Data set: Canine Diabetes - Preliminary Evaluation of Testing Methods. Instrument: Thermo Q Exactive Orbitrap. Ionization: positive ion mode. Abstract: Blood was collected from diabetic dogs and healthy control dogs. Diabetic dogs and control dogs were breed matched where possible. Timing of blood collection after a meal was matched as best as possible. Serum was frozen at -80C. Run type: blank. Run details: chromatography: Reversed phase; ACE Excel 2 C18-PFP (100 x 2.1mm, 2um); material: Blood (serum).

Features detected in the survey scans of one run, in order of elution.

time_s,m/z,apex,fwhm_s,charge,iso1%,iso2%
809,90.009,1.2e5,12,-,-,-
810,207.501,1.2e5,48,2,34,-
810,115.964,1.0e5,131,-,-,-
810,129.524,9.3e4,5,-,-,-
810,357.260,6.7e5,2,1,22,-
810,223.988,5.7e5,184,-,-,-
810,335.278,4.9e5,2,1,19,-
810,249.184,1.1e5,3,-,-,-
810,91.008,3.1e5,2,-,-,-
810,110.897,9.2e4,5,-,-,-
811,111.142,1.1e5,2,-,-,-
811,131.022,1.5e5,72,-,-,-
812,149.023,5.0e5,2,1,12,-
812,89.008,7.1e5,5,-,-,-
812,167.033,4.3e5,2,1,10,-
812,91.008,3.2e5,3,-,-,-
813,70.991,1.9e5,4,-,-,-
813,92.006,1.2e5,2,-,-,-
813,130.533,1.8e5,105,-,-,-
813,300.289,9.8e4,2,-,-,-
813,282.278,1.5e5,2,-,-,-
813,88.509,1.4e5,6,-,-,-
814,225.148,1.4e5,2,-,-,-
814,337.104,4.1e5,2,1,21,-
814,149.059,1.7e5,2,-,-,-
814,89.008,7.1e5,2,-,-,-
815,92.006,1.0e5,1,-,-,-
815,229.143,1.1e5,2,-,-,-
815,70.012,1.6e5,12,-,-,-
815,70.991,1.6e5,5,-,-,-
816,91.008,3.5e5,5,-,-,-
816,444.308,3.3e5,2,1,25,-
816,269.115,2.2e5,2,2,30,-
816,181.158,1.7e5,3,-,-,-
816,239.615,1.3e5,2,2,36,-
816,270.113,9.6e4,2,-,-,-
816,248.601,2.2e5,2,2,21,-
816,158.986,1.8e5,285,-,-,-
816,88.509,1.4e5,4,-,-,-
816,271.226,1.2e5,3,-,-,-
816,111.054,1.2e5,4,-,-,-
816,92.006,1.2e5,3,-,-,-
817,195.993,7.4e5,143,-,-,-
817,110.989,2.9e5,11,-,-,-
818,89.008,7.1e5,3,-,-,-
818,92.503,2.6e5,10,-,-,-
818,269.208,6.9e5,2,1,15,-
818,247.226,3.8e5,2,1,15,-
819,92.006,1.2e5,1,-,-,-
819,91.008,2.9e5,1,-,-,-
819,282.909,2.2e5,113,-,-,-
819,90.009,1.4e5,20,-,-,-
820,77.998,1.1e5,2,-,-,-
820,92.006,1.1e5,1,-,-,-
820,78.999,1.0e5,6,-,-,-
820,88.076,2.3e5,83,-,-,-
820,240.231,1.5e5,12,-,-,-
821,119.013,1.9e5,102,-,-,-
821,153.993,1.1e5,118,-,-,-
821,91.008,3.9e5,10,-,-,-
821,70.991,1.8e5,4,-,-,-
821,282.278,1.4e5,2,1,23,-
821,251.127,1.0e5,2,-,-,-
822,92.006,9.2e4,2,-,-,-
822,89.008,7.3e5,2,-,-,-
823,88.509,1.3e5,2,-,-,-
823,89.008,7.5e5,3,-,-,-
824,211.205,1.3e5,6,-,-,-
824,149.988,1.1e5,108,-,-,-
824,110.897,1.3e5,2,-,-,-
824,111.142,1.3e5,3,-,-,-
824,88.509,1.1e5,1,-,-,-
825,92.006,1.2e5,3,-,-,-
825,111.144,9.5e4,1,-,-,-
825,110.899,9.4e4,2,-,-,-
825,111.051,2.9e5,69,-,-,-
825,297.242,9.8e4,4,-,-,-
825,110.989,3.0e5,10,-,-,-
825,82.022,1.7e5,6,-,-,-
825,70.991,1.9e5,4,-,-,-
826,88.509,1.2e5,3,-,-,-
826,92.006,1.0e5,1,-,-,-
826,89.008,7.7e5,1,-,-,-
826,316.320,1.9e5,3,1,22,-
826,255.231,1.2e5,3,-,-,-
827,93.503,9.9e4,16,-,-,-
827,279.101,5.5e5,2,1,21,-
827,251.069,2.5e5,2,1,21,8
827,325.142,1.3e5,2,1,30,-
827,111.985,9.7e4,13,-,-,-
827,89.008,6.9e5,1,-,-,-
827,74.060,2.9e5,4,-,-,-
827,347.124,2.7e5,2,1,20,-
828,70.012,1.4e5,5,-,-,-
829,99.014,2.3e5,38,-,-,-
829,88.509,1.3e5,2,-,-,-
829,92.503,3.2e5,4,-,-,-
829,70.991,2.0e5,5,-,-,-
829,82.022,1.6e5,8,-,-,-
829,184.485,1.6e5,53,-,-,-
829,92.006,1.0e5,2,-,-,-
829,91.008,3.3e5,2,-,-,-
830,92.006,9.9e4,1,-,-,-
830,204.138,7.3e5,2,1,14,-
830,89.008,7.0e5,3,-,-,-
830,271.226,1.1e5,2,-,-,-
830,88.509,1.4e5,3,-,-,-
831,91.027,1.7e5,8,-,-,-
831,92.503,3.0e5,2,-,-,-
831,91.008,3.0e5,1,-,-,-
831,92.006,1.0e5,2,-,-,-
831,97.514,2.7e5,44,-,-,-
832,111.053,2.2e5,1,-,-,-
832,249.086,1.0e5,2,-,-,-
832,119.025,2.0e5,145,-,-,-
833,405.262,1.5e5,3,1,28,-
833,412.093,4.5e5,3,-,-,-
834,91.008,3.5e5,4,-,-,-
834,108.023,2.0e5,121,-,-,-
834,234.546,1.6e5,2,-,-,-
834,406.137,1.2e5,3,-,-,-
834,413.090,2.6e5,3,1,26,-
834,389.111,4.2e5,3,1,36,23
834,371.100,1.5e5,2,-,-,-
835,89.008,7.1e5,3,-,-,-
835,209.153,6.8e5,2,1,15,-
835,70.012,1.3e5,18,-,-,-
835,125.529,2.1e5,86,-,-,-
835,70.991,1.7e5,3,-,-,-
836,88.509,1.4e5,5,-,-,-
836,92.006,1.2e5,4,-,-,-
836,196.493,1.4e5,76,-,-,-
836,272.258,9.3e4,3,-,-,-
837,70.991,1.7e5,1,-,-,-
837,91.008,3.6e5,1,-,-,-
837,327.250,1.9e5,3,1,24,-
837,322.294,1.2e5,3,-,-,-
838,89.008,6.9e5,3,-,-,-
838,255.231,1.6e5,3,-,-,-
838,70.991,2.0e5,1,-,-,-
838,225.221,1.3e5,7,-,-,-
838,703.213,1.3e5,12,-,-,-
839,82.022,1.3e5,5,-,-,-
839,243.135,1.0e5,2,-,-,-
839,91.027,1.3e5,10,-,-,-
839,78.999,1.1e5,13,-,-,-
839,92.503,3.0e5,7,-,-,-
840,91.008,3.8e5,4,-,-,-
840,325.142,1.7e5,2,1,21,-
840,316.320,1.5e5,3,1,21,-
840,88.509,1.2e5,4,-,-,-
840,89.008,7.4e5,1,-,-,-
840,70.991,1.9e5,1,-,-,-
841,92.503,3.3e5,4,-,-,-
841,702.213,1.9e5,17,-,-,-
841,704.211,9.6e4,17,-,-,-
841,187.983,1.1e5,96,-,-,-
842,707.166,1.1e5,19,-,-,-
842,91.008,3.8e5,1,-,-,-
842,89.008,7.5e5,2,-,-,-
842,70.991,2.0e5,5,-,-,-
842,82.022,1.1e5,2,-,-,-
842,145.954,1.1e5,87,-,-,-
843,410.347,2.1e5,2,1,24,-
843,88.509,1.1e5,1,-,-,-
844,89.008,7.4e5,2,-,-,-
844,92.006,1.3e5,8,-,-,-
844,327.077,1.1e5,2,-,-,-
844,91.008,3.7e5,5,-,-,-
844,112.050,1.2e5,11,-,-,-
845,89.008,7.5e5,1,-,-,-
845,84.058,1.0e5,51,-,-,-
846,92.503,3.2e5,4,-,-,-
846,92.006,1.2e5,2,-,-,-
846,114.518,9.4e4,8,-,-,-
847,70.991,2.2e5,2,-,-,-
847,283.224,3.3e5,2,1,16,-
847,99.014,1.9e5,4,-,-,-
847,88.509,1.2e5,4,-,-,-
847,261.242,1.2e5,3,-,-,-
847,82.022,1.3e5,6,-,-,-
847,249.184,5.5e5,2,1,17,-
847,366.320,4.8e5,3,1,22,-
847,283.262,1.4e5,3,1,13,-
847,93.503,9.6e4,13,-,-,-
848,371.276,2.9e5,3,1,22,-
848,349.294,2.1e5,2,1,19,-
848,111.038,6.5e5,2,-,-,-
848,91.008,3.5e5,2,-,-,-
848,97.514,2.3e5,34,-,-,-
848,101.509,1.7e5,106,-,-,-
848,89.008,6.9e5,2,-,-,-
848,88.509,1.1e5,1,-,-,-
849,92.006,1.3e5,11,-,-,-
849,363.219,4.5e5,2,1,21,-
849,111.054,1.5e5,3,-,-,-
849,111.051,3.1e5,26,-,-,-
850,300.289,1.7e5,4,-,-,-
850,88.509,1.2e5,4,-,-,-
850,91.027,1.0e5,2,-,-,-
